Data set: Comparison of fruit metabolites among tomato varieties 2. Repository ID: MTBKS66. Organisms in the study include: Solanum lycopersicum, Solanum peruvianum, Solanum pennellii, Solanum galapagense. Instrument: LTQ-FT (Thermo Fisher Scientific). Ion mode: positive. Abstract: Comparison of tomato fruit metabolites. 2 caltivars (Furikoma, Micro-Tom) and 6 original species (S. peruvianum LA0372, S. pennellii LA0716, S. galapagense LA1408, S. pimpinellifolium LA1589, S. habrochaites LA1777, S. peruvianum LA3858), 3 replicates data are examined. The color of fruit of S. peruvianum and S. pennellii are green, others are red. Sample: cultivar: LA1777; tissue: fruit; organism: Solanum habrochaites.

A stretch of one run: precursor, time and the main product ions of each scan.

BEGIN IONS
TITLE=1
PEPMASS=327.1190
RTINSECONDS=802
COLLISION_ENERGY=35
99.0006 5
174.9953 23
195.2115 5
215.0757 6
233.1818 5
251.0215 100
269.1700 8
283.0972 13
284.0885 15
291.0743 4
309.1031 20
313.2215 6
316.2780 5
317.8748 13
END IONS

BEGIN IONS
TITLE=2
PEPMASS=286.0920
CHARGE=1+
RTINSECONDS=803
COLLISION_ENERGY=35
106.0740 6
109.0858 5
124.0211 52
127.0892 6
250.0467 100
268.1314 64
END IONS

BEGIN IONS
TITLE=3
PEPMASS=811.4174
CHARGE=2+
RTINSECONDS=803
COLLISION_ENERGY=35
666.1939 10
680.2828 42
681.0519 12
722.8760 11
736.8842 100
788.4471 16
793.6644 8
1066.5532 6
1164.6542 7
1165.5188 10
1222.5876 5
END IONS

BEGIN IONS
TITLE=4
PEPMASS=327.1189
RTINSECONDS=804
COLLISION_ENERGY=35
174.9275 14
215.0554 6
232.9785 7
250.9450 100
270.2862 5
283.0510 12
284.0685 5
309.1218 16
310.2745 5
317.7996 5
END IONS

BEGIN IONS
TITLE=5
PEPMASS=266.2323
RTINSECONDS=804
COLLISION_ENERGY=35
119.0613 5
166.1092 15
167.1294 6
174.0590 11
195.1231 10
202.0485 86
203.2153 5
219.9900 13
221.2713 5
223.1679 9
230.1527 12
238.0452 100
248.2086 64
251.0317 8
252.1553 8
END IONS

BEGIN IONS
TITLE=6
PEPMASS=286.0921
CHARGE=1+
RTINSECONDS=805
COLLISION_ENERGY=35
106.0322 6
109.0552 5
124.0664 53
127.1697 5
250.1646 100
268.0629 66
END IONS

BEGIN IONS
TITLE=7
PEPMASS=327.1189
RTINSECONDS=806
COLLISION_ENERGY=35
174.9701 19
229.0416 4
233.2045 7
250.9237 100
270.2445 6
281.0730 6
283.2237 7
284.0095 7
309.0831 16
318.1980 5
END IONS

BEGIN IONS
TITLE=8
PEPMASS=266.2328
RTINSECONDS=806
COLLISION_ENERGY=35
138.0386 5
166.0599 13
167.1078 5
174.0964 10
192.1050 5
202.0875 62
222.0134 4
222.8916 7
225.0538 5
238.0439 100
243.2153 7
248.1814 50
249.1646 9
257.3151 16
END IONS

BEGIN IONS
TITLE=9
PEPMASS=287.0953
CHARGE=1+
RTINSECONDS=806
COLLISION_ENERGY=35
124.0648 30
125.0791 23
251.0225 100
268.0460 6
269.0753 67
END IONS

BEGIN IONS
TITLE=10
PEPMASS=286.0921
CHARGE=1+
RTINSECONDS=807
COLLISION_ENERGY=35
106.1052 6
109.1056 5
124.0416 53
250.0526 100
268.0717 67
END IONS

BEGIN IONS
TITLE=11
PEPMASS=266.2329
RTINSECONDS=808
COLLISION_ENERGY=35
166.0354 11
166.9690 6
174.0042 9
202.0630 52
230.1437 4
238.0661 100
239.2825 6
248.1103 32
249.1766 12
256.7339 12
END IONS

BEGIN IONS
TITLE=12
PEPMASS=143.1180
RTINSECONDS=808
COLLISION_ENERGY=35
97.1049 10
101.0295 5
102.0293 38
115.0723 5
125.1124 100
END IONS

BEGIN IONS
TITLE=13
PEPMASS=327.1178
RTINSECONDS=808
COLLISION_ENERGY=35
99.0738 5
174.9537 13
215.0789 4
232.9718 7
250.8618 100
281.2323 7
283.1949 7
284.1068 10
309.1287 15
END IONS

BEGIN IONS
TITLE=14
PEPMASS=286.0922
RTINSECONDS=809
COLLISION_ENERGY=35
106.1292 5
109.1488 8
124.1618 52
127.1334 6
250.0775 100
268.0536 73
END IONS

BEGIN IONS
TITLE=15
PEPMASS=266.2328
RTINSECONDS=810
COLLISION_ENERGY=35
138.1517 6
166.1090 7
173.9436 4
195.1124 4
202.1001 43
222.1353 8
222.9922 8
230.2763 5
237.9277 100
248.1756 43
249.1098 7
257.2297 24
END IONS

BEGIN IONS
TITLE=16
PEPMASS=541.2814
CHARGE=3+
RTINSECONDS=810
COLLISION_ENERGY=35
491.3665 15
509.6498 8
525.7388 5
680.1340 5
736.5274 100
END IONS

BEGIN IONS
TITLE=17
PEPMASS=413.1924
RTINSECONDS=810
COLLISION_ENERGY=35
163.0284 22
234.2336 24
251.1125 100
396.2008 24
END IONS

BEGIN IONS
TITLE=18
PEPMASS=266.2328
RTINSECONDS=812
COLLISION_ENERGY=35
166.0908 14
167.0029 9
173.9996 10
195.1725 5
201.9933 51
220.0294 7
222.2374 11
223.1094 9
230.0075 5
235.2761 4
237.9052 100
248.1212 41
249.1764 11
257.1924 59
END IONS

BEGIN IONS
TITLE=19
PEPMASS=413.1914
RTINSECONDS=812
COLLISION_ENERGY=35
163.1223 23
234.1528 22
251.1311 100
396.2276 26
END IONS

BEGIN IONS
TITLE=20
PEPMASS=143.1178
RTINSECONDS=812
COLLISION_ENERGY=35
101.0063 79
102.0182 33
125.0189 100
END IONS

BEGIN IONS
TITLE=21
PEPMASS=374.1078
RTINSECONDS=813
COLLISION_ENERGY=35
124.0839 10
180.1148 8
198.1236 100
END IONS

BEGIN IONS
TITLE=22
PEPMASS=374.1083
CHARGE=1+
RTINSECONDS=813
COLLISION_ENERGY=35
124.1217 10
180.1110 7
198.0598 100
END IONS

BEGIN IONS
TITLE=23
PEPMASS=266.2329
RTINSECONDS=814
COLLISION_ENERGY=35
138.0489 8
166.1137 8
167.0120 5
173.8386 4
202.0399 50
220.1084 5
222.2276 27
223.1916 22
237.9087 100
239.1438 5
248.1048 29
249.1252 18
251.0065 6
257.1476 90
258.0842 11
END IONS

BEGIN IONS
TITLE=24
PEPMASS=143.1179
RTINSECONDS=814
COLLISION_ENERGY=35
97.1107 5
101.0661 100
102.0491 20
125.1362 54
END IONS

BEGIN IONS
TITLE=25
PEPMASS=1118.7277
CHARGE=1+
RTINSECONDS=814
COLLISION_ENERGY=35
956.2881 43
1038.5892 88
1100.3342 100
END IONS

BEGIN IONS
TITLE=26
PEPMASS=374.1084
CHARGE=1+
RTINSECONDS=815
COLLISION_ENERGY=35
124.0654 10
180.1008 8
198.0691 100
END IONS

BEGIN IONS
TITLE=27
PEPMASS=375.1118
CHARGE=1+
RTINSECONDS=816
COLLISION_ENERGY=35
124.1028 9
180.1701 5
181.1438 7
198.1004 68
199.1147 100
END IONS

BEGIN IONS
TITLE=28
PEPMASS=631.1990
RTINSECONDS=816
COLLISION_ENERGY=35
307.0760 33
469.1074 100
END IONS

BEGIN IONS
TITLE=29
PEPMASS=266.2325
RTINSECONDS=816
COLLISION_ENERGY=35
166.1824 10
167.1351 9
173.9892 7
175.0832 4
201.9791 51
220.0096 8
222.1606 20
223.1423 20
234.0167 4
237.9360 99
248.0782 15
249.1481 25
257.1931 100
258.1794 14
END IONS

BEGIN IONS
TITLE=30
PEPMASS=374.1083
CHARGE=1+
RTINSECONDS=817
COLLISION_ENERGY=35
124.0718 10
180.1393 8
198.1181 100
END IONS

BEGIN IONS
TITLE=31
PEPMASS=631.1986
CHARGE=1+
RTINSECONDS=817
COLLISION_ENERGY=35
307.1296 38
451.0768 4
468.9598 100
END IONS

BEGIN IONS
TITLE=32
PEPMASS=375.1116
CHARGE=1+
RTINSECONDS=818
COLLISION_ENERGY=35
124.0664 9
125.1324 5
180.2026 5
181.2287 7
198.1133 65
199.1036 100
END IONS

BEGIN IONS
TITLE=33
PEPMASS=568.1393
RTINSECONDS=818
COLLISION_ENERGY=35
550.0299 100
END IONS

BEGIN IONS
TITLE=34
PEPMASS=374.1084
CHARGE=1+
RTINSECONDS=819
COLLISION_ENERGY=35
124.1416 9
180.1485 8
198.0872 100
END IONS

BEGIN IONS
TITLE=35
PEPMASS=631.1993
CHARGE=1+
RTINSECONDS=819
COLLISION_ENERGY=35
307.0938 33
450.9885 4
469.0312 100
END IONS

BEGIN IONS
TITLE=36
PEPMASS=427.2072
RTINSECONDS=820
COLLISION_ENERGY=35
177.1273 21
248.2298 14
265.1967 100
END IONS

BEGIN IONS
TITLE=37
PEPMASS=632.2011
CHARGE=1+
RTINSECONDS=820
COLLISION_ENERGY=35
290.0513 6
307.0976 25
308.1050 16
397.0325 4
452.2493 6
469.0179 26
470.0317 100
537.3472 4
539.4714 4
614.1519 4
END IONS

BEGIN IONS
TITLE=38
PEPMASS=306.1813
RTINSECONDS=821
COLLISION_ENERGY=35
237.1582 100
263.1477 6
288.1715 9
END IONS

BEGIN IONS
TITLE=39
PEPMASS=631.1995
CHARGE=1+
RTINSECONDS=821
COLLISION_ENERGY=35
307.0466 45
451.1343 9
469.0114 100
550.8403 5
612.9276 4
END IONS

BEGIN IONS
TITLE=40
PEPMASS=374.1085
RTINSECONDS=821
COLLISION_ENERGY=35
124.0577 9
180.0302 7
198.1032 100
END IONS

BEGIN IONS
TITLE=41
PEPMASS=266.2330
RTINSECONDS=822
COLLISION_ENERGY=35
166.1789 15
167.0883 6
174.0830 7
194.0550 5
195.1077 5
202.1011 62
203.1309 6
210.0343 5
220.0154 5
222.1029 6
223.1366 8
227.2415 5
230.7342 5
238.0543 100
238.9902 8
248.1941 36
249.1532 17
257.1714 23
257.7761 15
END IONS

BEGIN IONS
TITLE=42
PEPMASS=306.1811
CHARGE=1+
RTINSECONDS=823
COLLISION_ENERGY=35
237.2147 100
263.1430 6
288.1546 8
END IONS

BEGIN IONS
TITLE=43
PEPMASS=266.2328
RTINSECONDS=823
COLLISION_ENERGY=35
166.0965 6
167.1396 4
173.9938 5
202.0393 51
237.9601 100
239.0485 4
248.1686 21
249.2052 6
258.2097 4
END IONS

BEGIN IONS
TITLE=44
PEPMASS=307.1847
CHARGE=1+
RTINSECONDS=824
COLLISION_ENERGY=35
237.0991 35
238.1283 100
264.2216 8
289.1924 13
END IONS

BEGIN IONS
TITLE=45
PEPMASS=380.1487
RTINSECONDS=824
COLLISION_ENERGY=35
234.1379 7
251.0786 14
311.9546 100
END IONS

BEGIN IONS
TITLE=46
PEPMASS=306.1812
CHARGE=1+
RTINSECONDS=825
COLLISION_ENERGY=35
237.1208 100
263.1601 6
288.1377 9
END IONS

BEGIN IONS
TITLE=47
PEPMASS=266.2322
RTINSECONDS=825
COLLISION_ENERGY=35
166.0452 19
167.0196 15
194.8593 4
201.9621 68
224.9831 4
237.0761 6
237.9813 100
239.2591 8
248.1470 30
249.1488 8
251.0134 9
END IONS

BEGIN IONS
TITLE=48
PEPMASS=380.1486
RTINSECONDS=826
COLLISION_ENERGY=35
234.1868 7
251.1257 10
311.9369 100
END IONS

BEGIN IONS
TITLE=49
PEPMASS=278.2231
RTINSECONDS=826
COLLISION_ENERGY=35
207.0901 32
261.2218 100
END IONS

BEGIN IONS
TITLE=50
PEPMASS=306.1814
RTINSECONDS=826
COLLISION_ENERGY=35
237.1333 100
263.2407 7
288.2198 8
END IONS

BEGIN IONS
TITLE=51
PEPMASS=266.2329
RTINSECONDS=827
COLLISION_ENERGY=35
166.1775 8
194.9909 6
202.0752 44
237.9622 100
239.0023 6
248.0810 10
249.1094 6
260.0355 7
END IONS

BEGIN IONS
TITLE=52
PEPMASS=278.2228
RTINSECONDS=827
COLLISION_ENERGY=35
207.1432 31
260.2348 5
261.2115 100
END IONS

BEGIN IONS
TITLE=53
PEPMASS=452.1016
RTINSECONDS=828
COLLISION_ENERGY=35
406.1552 100
434.0688 7
END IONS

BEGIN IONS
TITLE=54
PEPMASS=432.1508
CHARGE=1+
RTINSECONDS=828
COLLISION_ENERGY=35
270.1124 100
414.1634 6
END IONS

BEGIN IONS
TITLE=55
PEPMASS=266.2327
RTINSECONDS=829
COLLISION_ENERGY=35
166.0201 6
166.9781 8
174.0599 10
195.1775 7
202.0238 59
220.1490 5
221.1219 5
225.1356 5
238.0179 100
241.2264 5
244.2847 8
248.0953 29
248.8860 6
250.2969 16
251.1751 7
257.2362 27
END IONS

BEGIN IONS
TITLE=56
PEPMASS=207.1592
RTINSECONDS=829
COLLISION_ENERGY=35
145.1458 33
151.0481 100
189.0376 9
190.1879 8
END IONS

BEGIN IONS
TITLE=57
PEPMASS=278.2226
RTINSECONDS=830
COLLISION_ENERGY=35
207.1904 30
261.2204 100
END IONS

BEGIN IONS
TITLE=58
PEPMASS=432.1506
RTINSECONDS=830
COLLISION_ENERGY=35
270.1228 100
414.0174 6
END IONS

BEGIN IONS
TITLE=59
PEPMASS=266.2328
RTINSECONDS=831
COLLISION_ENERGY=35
138.0499 5
166.1279 14
174.1149 5
195.1801 6
202.0522 56
220.1999 7
222.2765 5
225.0604 5
229.7675 6
237.9532 100
239.0704 4
248.0671 33
249.1289 14
251.2913 5
257.1938 26
END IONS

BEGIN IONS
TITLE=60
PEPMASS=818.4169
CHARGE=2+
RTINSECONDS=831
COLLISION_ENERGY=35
472.2922 12
642.3317 8
666.0377 18
679.9861 50
722.3605 6
727.5511 7
736.5004 76
744.4577 14
769.5168 5
777.8059 39
778.4935 20
786.5825 100
800.6937 16
801.6075 11
808.4390 7
994.3958 8
1065.4783 17
1164.4976 41
1165.5204 15
1221.3087 14
1222.4872 11
1358.5763 7
END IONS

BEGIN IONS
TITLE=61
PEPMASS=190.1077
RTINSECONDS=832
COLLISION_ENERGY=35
144.0931 100
END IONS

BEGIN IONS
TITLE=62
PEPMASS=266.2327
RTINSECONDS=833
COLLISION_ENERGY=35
145.1102 6
166.1167 11
167.0894 7
174.0659 9
175.0574 6
195.0536 4
202.0361 60
203.0081 6
220.7828 7
222.9007 7
238.0431 100
239.0006 5
248.0599 33
249.2035 19
250.9650 8
257.1713 9
257.8707 10
END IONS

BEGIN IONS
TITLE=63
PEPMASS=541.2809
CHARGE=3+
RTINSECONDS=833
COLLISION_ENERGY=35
491.3765 13
497.8190 4
509.6626 9
525.6297 4
736.4952 100
END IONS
